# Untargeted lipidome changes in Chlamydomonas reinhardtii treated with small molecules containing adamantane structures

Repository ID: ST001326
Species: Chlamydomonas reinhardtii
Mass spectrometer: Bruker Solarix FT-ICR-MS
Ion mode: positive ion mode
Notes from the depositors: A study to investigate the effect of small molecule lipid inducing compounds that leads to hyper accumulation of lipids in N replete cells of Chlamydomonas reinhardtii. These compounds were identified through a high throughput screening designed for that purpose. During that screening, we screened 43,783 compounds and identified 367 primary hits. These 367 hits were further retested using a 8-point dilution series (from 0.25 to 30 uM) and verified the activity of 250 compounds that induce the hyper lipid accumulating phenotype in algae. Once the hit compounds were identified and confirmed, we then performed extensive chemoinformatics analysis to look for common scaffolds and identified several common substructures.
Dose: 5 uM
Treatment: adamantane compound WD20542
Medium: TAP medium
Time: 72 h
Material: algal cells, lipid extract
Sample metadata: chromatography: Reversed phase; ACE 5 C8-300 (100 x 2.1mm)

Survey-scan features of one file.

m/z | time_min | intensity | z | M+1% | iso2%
253.511 | 26.29 | 1.9e6 | - | - | -
866.628 | 26.29 | 1.9e6 | - | - | -
794.569 | 26.29 | 1.9e6 | - | - | -
766.586 | 26.31 | 2.9e6 | - | - | -
190.396 | 26.31 | 2.6e6 | - | - | -
154.424 | 26.31 | 2.4e6 | - | - | -
152.123 | 26.31 | 1.8e6 | - | - | -
794.615 | 26.32 | 3.6e6 | - | - | -
1443.102 | 26.32 | 3.4e6 | - | - | -
939.659 | 26.32 | 3.4e6 | 1 | 38 | -
938.589 | 26.32 | 2.5e6 | 1 | 65 | -
396.305 | 26.32 | 1.9e6 | - | - | -
1520.129 | 26.33 | 5.6e6 | - | - | -
890.734 | 26.33 | 5.1e6 | - | - | -
734.257 | 26.33 | 3.7e6 | - | - | -
734.219 | 26.33 | 3.2e6 | - | - | -
862.710 | 26.33 | 2.1e6 | - | - | -
735.038 | 26.34 | 1.9e6 | - | - | -
735.317 | 26.35 | 8.3e6 | - | - | -
853.688 | 26.35 | 8.1e6 | 1 | 56 | -
253.557 | 26.35 | 6.4e6 | - | - | -
938.659 | 26.35 | 6.2e6 | - | - | -
1493.684 | 26.35 | 4.7e6 | 1 | 82 | 45
762.633 | 26.35 | 4.2e6 | - | - | -
190.160 | 26.35 | 4.0e6 | - | - | -
190.165 | 26.35 | 3.2e6 | - | - | -
792.665 | 26.35 | 3.1e6 | - | - | -
380.747 | 26.35 | 2.8e6 | - | - | -
183.893 | 26.36 | 5.8e6 | - | - | -
735.257 | 26.36 | 5.2e6 | 2 | 121 | -
938.624 | 26.36 | 3.0e6 | - | - | -
1604.997 | 26.36 | 2.4e6 | 1 | 110 | 78
380.826 | 26.36 | 2.2e6 | - | - | -
1444.101 | 26.36 | 2.2e6 | - | - | -
183.896 | 26.37 | 7.1e6 | - | - | -
1468.402 | 26.37 | 4.6e6 | 1 | 74 | -
763.568 | 26.37 | 4.6e6 | - | - | -
1442.044 | 26.37 | 4.3e6 | - | - | -
747.079 | 26.37 | 2.7e6 | - | - | -
183.890 | 26.37 | 2.5e6 | - | - | -
758.546 | 26.37 | 2.2e6 | - | - | -
1605.742 | 26.37 | 1.9e6 | 1 | 72 | -
245.188 | 26.38 | 7.0e6 | - | - | -
914.740 | 26.38 | 2.9e6 | 1 | 54 | -
1008.648 | 26.38 | 1.9e6 | - | - | -
929.544 | 26.38 | 1.8e6 | - | - | -
1631.194 | 26.39 | 6.3e6 | 1 | 101 | -
190.161 | 26.39 | 4.5e6 | - | - | -
761.830 | 26.39 | 2.3e6 | - | - | -
733.972 | 26.39 | 1.8e6 | - | - | -
819.625 | 26.41 | 7.2e6 | - | - | -
1397.980 | 26.41 | 3.8e6 | - | - | -
735.268 | 26.41 | 2.6e6 | - | - | -
838.629 | 26.41 | 2.4e6 | - | - | -
766.597 | 26.42 | 3.4e6 | - | - | -
735.800 | 26.42 | 3.2e6 | - | - | -
770.538 | 26.42 | 2.4e6 | - | - | -
1520.094 | 26.43 | 7.0e6 | 1 | 84 | 48
380.835 | 26.43 | 6.1e6 | - | - | -
253.886 | 26.43 | 5.8e6 | - | - | -
253.878 | 26.43 | 4.2e6 | - | - | -
245.537 | 26.43 | 1.9e6 | - | - | -
794.623 | 26.44 | 5.7e6 | - | - | -
1495.908 | 26.44 | 3.1e6 | - | - | -
396.315 | 26.44 | 2.1e6 | - | - | -
1634.222 | 26.45 | 2.5e6 | - | - | -
1443.042 | 26.45 | 2.3e6 | - | - | -
1467.142 | 26.45 | 2.3e6 | - | - | -
1610.216 | 26.45 | 1.8e6 | - | - | -
1493.782 | 26.46 | 6.3e6 | 1 | 102 | -
732.545 | 26.46 | 5.4e6 | - | - | -
183.669 | 26.46 | 2.9e6 | - | - | -
1493.386 | 26.46 | 2.7e6 | - | - | -
489.761 | 26.46 | 2.2e6 | - | - | -
747.591 | 26.46 | 2.0e6 | - | - | -
253.871 | 26.46 | 2.0e6 | - | - | -
1490.046 | 26.47 | 6.7e6 | 1 | 91 | 53
1494.315 | 26.47 | 6.0e6 | 1 | 98 | -
1928.219 | 26.47 | 4.2e6 | - | - | -
1007.651 | 26.47 | 3.6e6 | - | - | -
1493.513 | 26.47 | 3.4e6 | 1 | 76 | -
1517.061 | 26.47 | 1.9e6 | - | - | -
734.779 | 26.48 | 6.0e6 | - | - | -
734.809 | 26.48 | 4.3e6 | - | - | -
738.574 | 26.48 | 4.3e6 | - | - | -
735.071 | 26.48 | 3.8e6 | - | - | -
734.000 | 26.48 | 3.6e6 | - | - | -
733.926 | 26.48 | 2.3e6 | - | - | -
868.709 | 26.48 | 2.3e6 | - | - | -
1627.009 | 26.48 | 2.2e6 | - | - | -
1471.988 | 26.48 | 2.0e6 | - | - | -
730.559 | 26.48 | 1.9e6 | - | - | -
760.220 | 26.49 | 3.1e6 | - | - | -
368.243 | 26.49 | 2.0e6 | - | - | -
489.791 | 26.49 | 2.0e6 | - | - | -
1493.088 | 26.49 | 2.0e6 | - | - | -
734.156 | 26.50 | 8.4e6 | - | - | -
1472.138 | 26.50 | 6.5e6 | 1 | 21 | -
1469.772 | 26.50 | 6.5e6 | - | - | -
1493.903 | 26.50 | 6.1e6 | 1 | 94 | -
734.027 | 26.50 | 4.8e6 | - | - | -
734.876 | 26.50 | 4.0e6 | - | - | -
368.043 | 26.50 | 2.8e6 | - | - | -
489.436 | 26.50 | 2.6e6 | - | - | -
734.930 | 26.50 | 2.4e6 | - | - | -
253.525 | 26.50 | 2.3e6 | - | - | -
734.124 | 26.50 | 2.1e6 | - | - | -
2201.510 | 26.50 | 2.0e6 | - | - | -
489.407 | 26.50 | 1.9e6 | - | - | -
1467.406 | 26.52 | 7.8e6 | - | - | -
183.916 | 26.52 | 6.6e6 | - | - | -
1468.597 | 26.52 | 6.5e6 | - | - | -
1469.692 | 26.52 | 6.0e6 | - | - | -
489.464 | 26.52 | 3.4e6 | - | - | -
154.416 | 26.52 | 3.1e6 | - | - | -
1628.000 | 26.52 | 2.3e6 | - | - | -
734.998 | 26.52 | 2.2e6 | - | - | -
733.961 | 26.52 | 2.2e6 | - | - | -
1526.117 | 26.52 | 2.2e6 | 1 | 85 | -
1498.085 | 26.52 | 2.0e6 | - | - | -
2201.544 | 26.52 | 2.0e6 | 1 | 134 | -
1284.139 | 26.52 | 1.9e6 | 1 | 64 | -
793.533 | 26.53 | 3.7e6 | - | - | -
154.421 | 26.53 | 3.5e6 | - | - | -
367.039 | 26.53 | 3.1e6 | - | - | -
731.553 | 26.53 | 3.0e6 | - | - | -
734.985 | 26.53 | 2.5e6 | - | - | -
1608.260 | 26.54 | 5.7e6 | - | - | -
735.909 | 26.54 | 1.9e6 | - | - | -
154.419 | 26.54 | 1.9e6 | - | - | -
1008.659 | 26.55 | 2.4e6 | - | - | -
1001.702 | 26.55 | 2.1e6 | - | - | -
1516.058 | 26.55 | 2.1e6 | - | - | -
1470.981 | 26.56 | 5.7e6 | - | - | -
1469.469 | 26.56 | 4.8e6 | 1 | 29 | -
734.209 | 26.56 | 4.6e6 | - | - | -
1609.223 | 26.56 | 3.4e6 | 1 | 62 | -
1944.961 | 26.56 | 2.9e6 | - | - | -
734.041 | 26.56 | 2.9e6 | - | - | -
1628.997 | 26.56 | 2.1e6 | - | - | -
736.870 | 26.56 | 2.1e6 | - | - | -
892.699 | 26.57 | 7.2e6 | 1 | 77 | -
734.068 | 26.57 | 6.7e6 | - | - | -
734.819 | 26.57 | 4.5e6 | - | - | -
890.741 | 26.58 | 7.1e6 | 1 | 56 | -
734.765 | 26.58 | 6.3e6 | - | - | -
1932.377 | 26.58 | 5.2e6 | - | - | -
1924.079 | 26.58 | 3.0e6 | - | - | -
855.708 | 26.58 | 3.0e6 | 1 | 77 | -
183.668 | 26.58 | 2.9e6 | - | - | -
737.626 | 26.58 | 2.8e6 | - | - | -
736.799 | 26.58 | 2.5e6 | - | - | -
736.228 | 26.58 | 2.5e6 | - | - | -
734.943 | 26.58 | 2.3e6 | - | - | -
1495.796 | 26.58 | 2.1e6 | - | - | -
1936.553 | 26.59 | 5.7e6 | - | - | -
760.764 | 26.59 | 5.1e6 | - | - | -
734.794 | 26.59 | 4.8e6 | 2 | 137 | -
737.426 | 26.59 | 4.1e6 | - | - | -
760.828 | 26.59 | 3.5e6 | - | - | -
840.644 | 26.59 | 3.3e6 | 1 | 64 | -
760.217 | 26.59 | 3.2e6 | - | - | -
760.898 | 26.59 | 2.9e6 | - | - | -
734.902 | 26.59 | 2.5e6 | - | - | -
1398.985 | 26.59 | 1.9e6 | - | - | -
736.744 | 26.60 | 3.3e6 | - | - | -
855.678 | 26.60 | 2.5e6 | - | - | -
245.227 | 26.63 | 4.6e6 | - | - | -
734.192 | 26.63 | 4.5e6 | - | - | -
734.140 | 26.63 | 3.8e6 | - | - | -
1000.692 | 26.63 | 3.6e6 | - | - | -
761.221 | 26.63 | 2.8e6 | - | - | -
1634.198 | 26.63 | 2.4e6 | - | - | -
1583.195 | 26.63 | 1.9e6 | - | - | -
866.756 | 26.63 | 1.8e6 | - | - | -
367.752 | 26.64 | 6.4e6 | - | - | -
840.674 | 26.64 | 5.4e6 | 1 | 54 | -
367.743 | 26.65 | 7.6e6 | - | - | -
776.565 | 26.65 | 5.2e6 | - | - | -
245.187 | 26.65 | 4.0e6 | 3 | 34 | -
245.176 | 26.65 | 2.7e6 | - | - | -
735.823 | 26.65 | 2.6e6 | 3 | 70 | -
733.971 | 26.65 | 2.0e6 | - | - | -
1468.399 | 26.66 | 6.0e6 | 1 | 83 | -
820.626 | 26.66 | 3.2e6 | 1 | 32 | -
891.710 | 26.66 | 2.5e6 | - | - | -
1470.699 | 26.66 | 2.1e6 | - | - | -
367.344 | 26.67 | 5.2e6 | - | - | -
866.627 | 26.67 | 4.2e6 | 1 | 55 | -
1396.977 | 26.67 | 3.9e6 | - | - | -
245.528 | 26.67 | 2.9e6 | - | - | -
872.506 | 26.67 | 2.3e6 | - | - | -
245.223 | 26.68 | 4.2e6 | - | - | -
734.888 | 26.68 | 2.7e6 | - | - | -
1490.083 | 26.68 | 2.5e6 | - | - | -
734.914 | 26.68 | 2.3e6 | - | - | -
735.038 | 26.68 | 2.3e6 | - | - | -
892.634 | 26.68 | 2.3e6 | 1 | 70 | -
1940.781 | 26.69 | 4.6e6 | - | - | -
763.565 | 26.69 | 3.5e6 | - | - | -
